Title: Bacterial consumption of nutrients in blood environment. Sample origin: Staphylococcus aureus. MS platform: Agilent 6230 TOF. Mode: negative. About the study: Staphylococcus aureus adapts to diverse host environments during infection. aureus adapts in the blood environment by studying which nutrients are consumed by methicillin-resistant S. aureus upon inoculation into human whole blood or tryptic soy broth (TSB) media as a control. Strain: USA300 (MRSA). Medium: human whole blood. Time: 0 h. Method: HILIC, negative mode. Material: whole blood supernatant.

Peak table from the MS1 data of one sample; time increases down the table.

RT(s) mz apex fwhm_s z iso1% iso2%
264 348.167 1.2e4 39 - - -
264 358.194 6.2e3 11 - - -
265 894.546 2.4e4 33 1 53 -
265 267.125 1.6e4 45 - - -
265 525.244 1.5e4 21 1 34 36
265 364.179 1.3e4 8 - - -
265 243.035 1.1e4 32 - - -
265 296.976 8.4e3 50 - - -
265 952.504 7.9e3 32 1 59 104
265 266.134 6.2e3 19 - - -
266 828.571 3.9e4 36 - - -
266 293.931 1.7e4 6 - - -
266 374.903 7.0e3 11 - - -
267 186.002 1.4e4 60 - - -
267 301.073 1.4e4 30 - - -
267 283.005 1.3e4 19 - - -
267 820.548 1.0e4 48 1 43 -
267 405.231 9.0e3 10 - - -
268 800.543 1.4e4 34 1 59 -
268 896.559 1.2e4 34 - - -
268 231.987 9.0e3 17 - - -
268 248.044 8.9e3 7 - - -
269 514.323 3.7e4 10 1 32 -
269 237.957 2.6e4 16 - - -
269 259.041 8.0e3 48 - - -
269 405.222 7.0e3 16 - - -
269 1023.507 7.0e3 14 - - -
269 437.202 6.9e3 17 - - -
270 234.031 4.2e4 120 - - -
270 565.321 1.7e4 9 1 34 -
270 111.859 1.3e4 13 - - -
271 829.576 1.7e4 37 1 59 -
271 257.049 9.0e3 37 - - -
271 897.563 6.3e3 38 - - -
272 145.975 4.2e4 70 - - -
272 151.050 2.0e4 60 - - -
272 854.571 1.1e4 38 - - -
272 120.037 9.7e3 67 - - -
272 996.490 6.9e3 38 - - -
272 162.960 6.7e3 26 - - -
273 792.529 4.2e4 38 1 46 -
273 270.053 1.2e4 59 - - -
273 862.520 8.7e3 38 1 50 -
273 432.892 6.6e3 37 - - -
273 503.157 6.4e3 16 - - -
274 273.951 3.0e4 42 - - -
274 300.065 2.2e4 61 - - -
274 938.533 1.4e4 38 - - -
274 442.209 8.6e3 22 - - -
274 1006.522 6.9e3 37 1 63 -
274 850.496 6.9e3 20 - - -
275 871.550 2.1e4 37 - - -
275 276.926 2.0e4 15 - - -
275 198.922 1.2e4 17 - - -
275 928.505 1.2e4 36 - - -
275 101.967 6.6e3 72 - - -
275 338.915 6.4e3 6 - - -
276 69.999 3.2e4 156 - - -
276 1021.571 1.2e4 17 - - -
276 344.147 8.9e3 16 - - -
277 102.957 3.9e4 80 - - -
277 275.945 1.7e4 60 - - -
277 223.045 1.5e4 45 - - -
277 1037.999 8.5e3 26 - - -
278 870.546 3.9e4 35 - - -
278 143.981 2.9e4 87 - - -
278 254.961 2.3e4 45 - - -
278 336.927 2.2e4 61 1 20 27
278 794.531 2.1e4 38 - - -
278 860.517 1.7e4 36 1 55 -
278 229.999 1.6e4 16 - - -
278 334.931 1.5e4 35 - - -
278 312.091 9.0e3 10 - - -
278 939.539 8.8e3 28 1 44 -
278 366.921 7.6e3 28 - - -
279 329.088 4.0e4 12 - - -
279 132.012 1.7e4 7 - - -
279 234.986 1.2e4 12 - - -
279 138.861 8.8e3 40 - - -
279 219.004 7.7e3 14 - - -
280 360.986 1.4e4 35 - - -
280 138.018 1.2e4 131 - - -
280 872.555 8.8e3 38 - - -
280 171.002 7.2e3 23 - - -
280 929.509 6.3e3 33 1 90 -
281 172.949 9.3e3 35 - - -
282 159.064 1.4e4 65 - - -
282 160.960 1.4e4 43 - - -
282 252.016 1.2e4 50 - - -
282 224.039 9.5e3 11 - - -
282 795.533 8.1e3 42 - - -
282 245.034 6.6e3 34 - - -
283 1094.475 1.3e4 10 1 57 -
283 1116.459 1.1e4 11 1 56 -
283 805.572 7.5e3 40 - - -
283 553.154 6.2e3 9 - - -
284 283.007 1.2e4 10 - - -
284 311.045 8.8e3 12 - - -
284 1138.441 8.0e3 10 1 63 -
284 240.932 7.4e3 10 - - -
285 327.152 1.2e4 15 - - -
285 124.977 1.1e4 10 - - -
285 147.972 9.6e3 66 - - -
285 88.004 9.2e3 81 - - -
285 379.154 7.4e3 36 - - -
285 195.933 6.6e3 17 - - -
285 393.166 6.6e3 17 - - -
285 192.035 6.4e3 17 - - -
286 170.944 2.5e4 48 - - -
286 111.859 1.3e4 14 - - -
286 137.006 1.1e4 26 - - -
287 224.950 2.0e4 68 - - -
287 242.047 2.0e4 32 - - -
287 204.969 1.9e4 56 - - -
287 279.071 1.6e4 38 - - -
287 289.947 1.5e4 35 - - -
287 198.918 1.1e4 12 - - -
287 845.271 6.5e3 41 - - -
287 224.510 6.3e3 8 - - -
288 237.960 2.3e4 7 - - -
288 129.975 2.2e4 41 - - -
288 104.954 1.4e4 73 - - -
288 146.922 1.2e4 14 - - -
288 206.959 1.1e4 55 - - -
288 313.160 8.7e3 4 - - -
288 287.951 7.9e3 28 - - -
288 340.203 7.7e3 21 - - -
288 62.991 6.5e3 21 - - -
289 505.331 2.5e4 40 1 43 -
289 103.976 1.5e4 22 - - -
289 650.515 1.4e4 28 - - -
289 248.045 1.1e4 18 - - -
289 677.544 1.1e4 29 1 52 -
289 316.946 1.1e4 36 - - -
289 267.003 7.9e3 7 - - -
289 180.839 7.1e3 62 - - -
290 133.922 1.1e4 18 - - -
290 286.027 9.1e3 19 - - -
290 629.380 8.8e3 29 1 63 -
291 178.943 2.5e4 86 - - -
291 218.961 1.7e4 47 - - -
291 118.925 1.2e4 24 - - -
291 153.974 1.1e4 25 - - -
291 124.955 1.1e4 18 - - -
291 517.255 1.0e4 29 1 44 -
291 306.918 9.4e3 37 - - -
291 460.328 9.1e3 41 - - -
291 198.957 8.5e3 15 - - -
291 699.476 8.2e3 31 - - -
291 403.262 7.8e3 37 - - -
291 383.134 6.4e3 8 - - -
291 180.064 6.3e3 6 - - -
292 649.512 3.6e4 25 - - -
292 332.926 9.1e3 25 - - -
292 344.152 9.0e3 14 - - -
292 235.023 8.9e3 20 - - -
292 365.119 8.0e3 16 - - -
292 251.097 7.8e3 21 - - -
292 362.956 7.0e3 32 - - -
293 813.469 3.7e4 19 1 57 21
293 283.000 1.1e4 21 - - -
293 348.924 8.6e3 20 - - -
294 235.954 2.6e4 28 - - -
294 220.957 1.9e4 74 - - -
294 339.058 9.8e3 25 - - -
294 519.165 9.2e3 10 - - -
294 738.455 7.4e3 41 - - -
295 222.952 2.0e4 65 - - -
295 350.925 1.8e4 32 - - -
295 327.145 1.3e4 10 - - -
295 541.140 9.3e3 9 - - -
295 333.067 8.8e3 8 - - -
295 349.091 8.5e3 16 - - -
295 219.072 8.1e3 8 - - -
295 186.002 7.8e3 10 - - -
296 440.119 1.5e4 17 - - -
296 257.049 9.6e3 22 - - -
296 400.908 9.6e3 69 - - -
296 268.904 8.8e3 26 - - -
296 225.054 7.1e3 9 - - -
296 317.071 7.1e3 12 - - -
297 271.068 1.7e4 25 - - -
297 216.924 1.6e4 28 - - -
297 539.138 1.2e4 10 - - -
297 255.054 8.7e3 10 - - -
297 374.906 7.7e3 29 - - -
297 299.925 7.7e3 24 - - -
298 238.939 1.4e4 16 - - -
298 539.237 1.2e4 14 - - -
298 258.917 1.1e4 21 - - -
298 296.896 1.0e4 12 - - -
298 351.057 8.1e3 5 - - -
299 317.922 2.4e4 19 - - -
299 189.990 2.2e4 13 - - -
299 356.912 1.1e4 32 - - -
299 463.215 6.8e3 9 - - -
300 319.918 3.2e4 14 - - -
300 362.101 3.1e4 13 1 24 45
300 762.472 2.8e4 31 1 56 -
300 234.990 2.4e4 19 - - -
